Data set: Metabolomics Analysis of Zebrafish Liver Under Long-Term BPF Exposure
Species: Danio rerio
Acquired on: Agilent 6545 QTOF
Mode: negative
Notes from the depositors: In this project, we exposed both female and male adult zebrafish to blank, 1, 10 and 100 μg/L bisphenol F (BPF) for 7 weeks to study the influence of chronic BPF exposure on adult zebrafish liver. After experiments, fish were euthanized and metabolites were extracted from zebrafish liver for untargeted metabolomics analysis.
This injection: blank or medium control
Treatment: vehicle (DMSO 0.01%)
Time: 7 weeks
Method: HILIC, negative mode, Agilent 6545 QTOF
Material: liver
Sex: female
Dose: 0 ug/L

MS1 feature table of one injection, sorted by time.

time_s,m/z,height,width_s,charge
184,340.0,4.8e2,12,-
184,85.0,3.7e2,17,-
185,312.0,2.5e2,19,-
186,284.3,4.6e2,117,-
186,700.8,3.7e2,66,-
186,259.1,3.6e2,10,-
188,233.9,2.7e2,19,-
189,157.1,4.8e2,22,-
189,491.9,2.8e2,8,-
190,169.1,3.1e2,9,-
191,339.2,2.5e2,12,-
192,101.0,4.7e2,74,-
192,622.8,2.8e2,11,-
193,115.1,5.2e2,7,-
193,143.1,4.3e2,8,-
193,233.0,3.4e2,9,-
195,462.0,3.4e2,6,-
195,165.0,3.2e2,12,-
195,311.9,2.6e2,7,-
196,577.8,2.7e2,17,-
197,256.2,6.2e2,71,-
197,370.0,4.0e2,9,-
197,85.0,3.1e2,23,-
198,198.0,3.9e2,12,-
200,493.9,3.8e2,64,-
201,143.1,4.1e2,17,-
201,562.9,3.5e2,89,-
201,238.1,3.3e2,21,-
201,125.9,2.6e2,5,-
202,597.8,4.3e2,118,-
202,326.1,3.7e2,8,-
202,180.0,3.6e2,10,-
204,210.9,5.0e2,65,-
204,173.0,3.2e2,9,-
206,135.0,4.9e2,8,-
206,157.1,4.0e2,8,-
207,101.1,4.3e2,50,-
208,432.9,3.5e2,68,-
208,692.8,3.4e2,20,-
209,367.0,3.3e2,10,-
210,334.1,4.3e2,16,-
210,270.0,2.6e2,6,-
211,534.8,4.7e2,72,-
212,406.9,3.0e2,12,-
214,322.1,2.9e2,10,-
214,622.8,2.7e2,5,-
215,351.0,5.0e2,16,-
215,219.1,4.6e2,16,-
216,510.9,5.7e2,74,-
216,143.1,5.4e2,22,-
216,73.0,4.7e2,15,-
216,674.8,4.4e2,112,-
216,359.0,4.0e2,15,-
217,311.9,2.6e2,19,-
218,117.0,4.9e2,44,-
218,281.0,3.9e2,12,-
220,127.0,3.6e2,11,-
221,606.9,2.9e2,11,-
225,216.1,6.0e2,18,-
225,154.0,4.8e2,13,-
226,157.1,4.5e2,28,-
227,257.9,3.3e2,25,-
227,491.9,3.1e2,33,-
227,173.0,2.5e2,21,-
228,154.1,5.5e2,11,-
228,442.9,4.4e2,66,-
228,229.0,4.3e2,31,-
229,692.8,2.5e2,8,-
230,477.8,4.1e2,69,-
230,311.9,2.9e2,13,-
231,295.0,5.0e2,13,-
231,87.0,4.6e2,23,-
231,432.9,3.5e2,11,-
231,251.0,3.3e2,14,-
231,136.0,2.7e2,12,-
232,71.0,2.9e2,14,-
233,372.0,6.4e2,23,-
233,461.1,5.3e2,16,-
233,215.1,4.2e2,51,-
233,595.8,4.0e2,62,-
233,562.9,3.0e2,6,-
233,354.0,2.7e2,12,-
234,295.0,4.8e2,13,-
234,329.0,4.0e2,20,-
234,528.9,3.4e2,9,-
234,379.9,2.6e2,7,-
234,614.8,2.4e2,9,-
235,545.9,4.3e2,20,-
235,85.0,3.9e2,24,-
236,469.0,4.9e2,28,-
236,624.9,3.6e2,15,-
237,111.0,6.3e2,30,-
238,548.9,2.9e2,13,-
239,443.0,4.3e2,22,-
239,406.9,3.4e2,19,-
242,169.1,4.8e2,33,-
243,212.1,3.8e2,6,-
244,175.0,6.3e2,93,-
244,89.0,4.2e2,11,-
244,343.1,3.7e2,10,-
244,134.1,3.1e2,5,-
246,87.0,3.1e2,11,-
247,226.1,5.2e2,9,-
248,384.2,5.6e2,6,-
248,322.1,5.1e2,8,-
248,169.1,4.9e2,15,-
248,184.1,3.4e2,33,-
249,353.2,4.0e2,8,-
249,105.9,2.4e2,13,-
250,527.0,5.6e2,9,-
250,441.0,5.0e2,10,-
250,204.1,5.0e2,10,-
250,188.1,4.3e2,12,-
250,707.3,3.6e2,7,-
251,144.1,5.1e2,9,-
251,470.2,3.1e2,5,-
253,366.1,3.9e2,7,-
257,87.0,3.3e2,7,-
257,588.8,3.3e2,16,-
258,439.9,4.9e2,20,-
258,552.8,3.5e2,20,-
259,398.9,5.2e2,24,-
259,456.8,3.9e2,20,-
259,89.0,3.8e2,4,-
259,520.8,3.7e2,16,-
259,430.8,3.6e2,6,-
259,578.8,3.3e2,19,-
259,534.8,3.1e2,16,-
259,493.9,2.6e2,10,-
260,537.7,4.8e2,6,-
261,510.9,4.0e2,22,-
262,115.1,3.5e2,6,-
263,207.1,4.6e2,6,-
263,131.1,4.4e2,5,-
263,500.8,2.8e2,14,-
264,595.8,2.6e2,9,-
266,105.9,4.0e2,17,-
266,163.0,2.9e2,18,-
268,320.1,3.9e2,12,-
269,115.1,3.8e2,9,-
269,306.9,3.3e2,12,-
269,441.9,2.8e2,20,-
270,276.9,2.9e2,8,-
271,107.0,3.1e2,13,-
273,378.9,4.4e2,21,-
273,343.1,3.9e2,4,-
274,318.1,5.5e2,6,-
274,101.0,3.8e2,33,-
274,206.1,2.9e2,5,-
275,203.0,6.4e2,25,-
275,377.9,4.9e2,22,-
275,219.0,4.8e2,38,-
276,236.1,6.5e2,6,-
276,496.1,6.0e2,6,-
277,350.1,4.6e2,6,-
277,454.9,3.6e2,18,-
279,151.0,6.0e2,6,-
279,322.0,5.7e2,8,-
279,203.0,4.5e2,4,-
280,320.0,5.0e2,4,-
281,102.1,4.7e2,7,-
281,99.0,4.4e2,12,-
281,377.0,4.0e2,5,-
281,173.1,3.2e2,6,-
282,215.1,4.7e2,9,-
282,163.0,4.6e2,9,-
282,380.9,4.6e2,9,-
282,229.1,3.8e2,8,-
282,140.1,3.5e2,11,-
282,237.1,3.3e2,4,-
282,217.1,2.9e2,4,-
282,674.8,2.9e2,5,-
283,373.0,5.3e2,5,-
283,462.1,5.1e2,4,-
283,534.8,5.0e2,4,-
283,430.8,4.9e2,4,-
283,311.2,4.2e2,5,-
283,588.8,4.2e2,6,-
283,520.8,3.9e2,6,-
283,87.0,3.8e2,27,-
283,546.9,3.6e2,4,-
283,477.8,3.5e2,4,-
283,597.8,3.2e2,5,-
283,595.8,3.2e2,4,-
283,325.0,3.2e2,20,-
284,208.9,6.2e2,38,-
284,441.9,2.9e2,5,-
285,304.1,4.3e2,12,-
285,240.6,3.5e2,5,-
286,169.8,3.3e2,6,-
287,256.2,4.4e2,141,-
288,143.0,6.3e2,10,-
288,157.1,3.3e2,16,-
289,176.9,4.4e2,6,-
291,337.0,5.1e2,6,-
292,158.0,3.9e2,5,-
293,366.1,6.2e2,10,-
294,588.8,4.6e2,11,-
294,520.8,4.1e2,10,-
294,380.9,3.6e2,7,-
